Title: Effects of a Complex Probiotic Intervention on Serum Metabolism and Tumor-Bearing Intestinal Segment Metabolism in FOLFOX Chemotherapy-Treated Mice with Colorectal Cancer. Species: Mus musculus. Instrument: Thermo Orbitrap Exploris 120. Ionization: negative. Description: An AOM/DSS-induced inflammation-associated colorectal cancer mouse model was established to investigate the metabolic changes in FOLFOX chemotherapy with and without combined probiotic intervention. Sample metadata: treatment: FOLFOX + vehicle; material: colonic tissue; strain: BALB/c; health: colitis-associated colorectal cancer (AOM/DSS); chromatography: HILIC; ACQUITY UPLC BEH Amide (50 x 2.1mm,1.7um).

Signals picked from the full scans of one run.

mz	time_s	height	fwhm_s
228.063	151	3.4e5	4
217.119	151	2.6e5	11
292.129	151	1.9e5	3
112.040	151	1.4e5	24
443.114	151	1.1e5	8
138.987	151	8.2e4	34
170.079	151	7.8e4	3
430.087	151	7.0e4	5
537.056	151	6.4e4	3
266.041	152	6.1e5	7
288.075	152	5.4e5	4
237.972	152	3.8e5	3
221.092	152	2.7e5	3
354.101	152	2.6e5	5
370.076	152	2.6e5	5
158.048	152	2.4e5	7
234.998	152	1.9e5	3
253.946	152	1.8e5	3
215.064	152	1.7e5	3
234.986	152	1.6e5	3
275.072	152	1.6e5	5
452.079	152	1.4e5	4
275.117	152	1.1e5	4
357.075	152	1.0e5	4
85.029	152	1.0e5	5
215.108	152	1.0e5	3
373.050	152	9.8e4	4
468.054	152	9.4e4	4
250.972	152	8.7e4	3
436.103	152	8.4e4	5
119.016	152	8.2e4	63
273.065	152	8.0e4	25
221.154	152	7.9e4	27
386.052	152	7.7e4	4
291.050	152	7.4e4	3
284.061	152	7.0e4	5
455.054	152	7.0e4	4
247.042	152	6.9e4	6
131.084	152	6.7e4	4
270.057	152	6.5e4	9
134.047	153	1.7e5	37
158.082	153	9.6e4	4
322.076	153	7.3e5	3
321.080	153	1.5e5	2
254.079	153	1.5e5	3
244.099	153	1.2e5	3
364.123	153	1.0e5	3
157.994	153	9.0e4	36
534.081	153	8.0e4	4
305.022	153	7.0e4	26
303.080	154	6.5e5	3
300.105	154	5.9e5	3
437.212	154	5.4e5	3
319.054	154	2.9e5	3
256.058	154	2.7e5	4
316.079	154	2.7e5	3
300.093	154	1.9e5	3
379.066	154	1.0e5	3
99.006	155	2.8e5	26
439.192	155	1.8e5	3
285.093	155	1.3e5	3
360.116	155	1.1e5	3
363.090	155	9.9e4	3
102.056	155	1.6e5	4
179.067	155	1.3e5	3
210.016	155	9.6e4	5
318.994	155	6.4e4	5
87.020	156	7.9e5	18
256.235	156	7.0e5	137
144.030	156	5.2e5	20
126.019	156	3.6e5	20
223.019	156	1.5e5	35
385.160	156	1.5e5	3
199.058	156	1.3e5	7
154.061	156	7.6e4	4
357.060	156	7.4e4	11
166.983	156	7.3e4	27
155.046	156	6.7e4	12
278.087	157	9.2e5	4
228.083	157	8.2e5	3
244.082	157	5.1e5	3
225.108	157	4.3e5	3
252.062	157	4.3e5	5
155.020	157	4.2e5	5
262.092	157	4.1e5	3
188.082	157	3.5e5	3
179.055	157	3.5e5	24
260.077	157	3.4e5	3
191.019	157	1.9e5	9
208.118	157	1.3e5	3
227.139	157	1.3e5	5
307.099	157	1.2e5	5
209.066	157	1.2e5	4
174.067	157	1.1e5	3
281.013	157	1.1e5	3
327.191	157	1.0e5	3
198.089	157	9.5e4	3
113.024	157	9.4e4	45
304.124	157	9.2e4	4
227.066	157	8.9e4	12
251.078	157	8.2e4	5
250.056	157	7.1e4	3
238.994	157	6.7e4	8
293.207	157	4.3e5	3
269.248	157	9.7e4	78
337.043	157	9.4e4	3
348.126	158	7.9e5	3
183.028	158	4.5e5	4
138.042	158	4.3e5	4
467.185	158	3.3e5	3
634.264	158	2.7e5	2
566.145	158	1.6e5	3
509.144	158	1.4e5	5
503.140	158	1.3e5	4
280.008	158	1.3e5	5
346.036	158	1.2e5	5
362.011	158	9.5e4	4
347.142	158	6.7e4	3
427.156	158	6.5e4	3
364.086	159	9.5e5	3
387.052	159	8.1e5	3
403.025	159	5.7e5	3
264.034	159	5.2e5	5
96.020	159	3.7e5	7
165.005	159	3.0e5	5
445.131	159	2.2e5	5
569.121	159	2.2e5	3
550.172	159	2.1e5	3
553.146	159	2.0e5	3
673.189	159	1.7e5	3
461.126	159	1.5e5	10
386.067	159	1.4e5	3
164.021	159	1.3e5	3
204.013	159	1.3e5	8
689.163	159	1.3e5	3
469.055	159	1.2e5	3
485.028	159	1.2e5	3
525.119	159	1.2e5	4
447.060	159	1.2e5	5
402.041	159	1.1e5	3
266.025	159	1.1e5	5
263.051	159	9.7e4	4
463.037	159	9.6e4	5
339.035	159	8.1e4	3
395.116	159	7.9e4	4
323.059	159	7.7e4	5
608.046	159	7.3e4	3
301.990	159	6.2e4	7
340.020	159	5.2e5	9
324.042	159	4.0e5	9
282.982	159	3.6e5	7
116.035	159	2.8e5	5
488.003	159	1.5e5	6
472.029	159	1.2e5	6
305.017	159	1.1e5	3
349.011	159	8.6e4	6
364.985	159	7.2e4	7
286.016	159	6.9e4	7
272.061	160	2.6e5	13
342.994	160	1.7e5	9
226.057	160	1.3e5	3
519.999	160	9.2e4	9
257.238	160	7.6e4	78
301.130	160	7.0e4	4
545.039	160	6.7e4	6
217.032	160	6.7e4	9
154.036	161	6.7e5	18
299.072	161	2.6e5	6
422.022	161	2.3e5	10
504.023	161	1.4e5	9
86.024	161	1.3e5	25
406.045	161	2.0e5	9
437.997	161	1.1e5	9
339.091	161	7.2e4	5
130.050	162	4.5e5	3
209.948	162	4.1e5	7
219.047	162	3.7e5	7
156.052	162	2.4e5	6
327.017	162	1.6e5	8
482.031	162	9.5e4	8
367.960	162	8.0e4	8
237.087	162	7.7e4	3
506.998	162	7.7e4	7
351.986	162	6.7e4	7
424.995	163	1.3e5	7
409.019	163	1.1e5	7
181.071	163	8.0e4	10
488.048	163	6.4e4	7
290.054	163	4.8e5	4
454.060	163	7.0e4	3
148.970	163	6.6e4	7
246.020	163	6.6e4	3
564.033	163	6.2e4	6
203.999	164	6.8e5	8
222.951	164	2.9e5	8
306.032	164	2.5e5	4
360.070	164	2.3e5	3
230.046	164	2.2e5	4
129.030	164	2.2e5	20
372.057	164	1.6e5	3
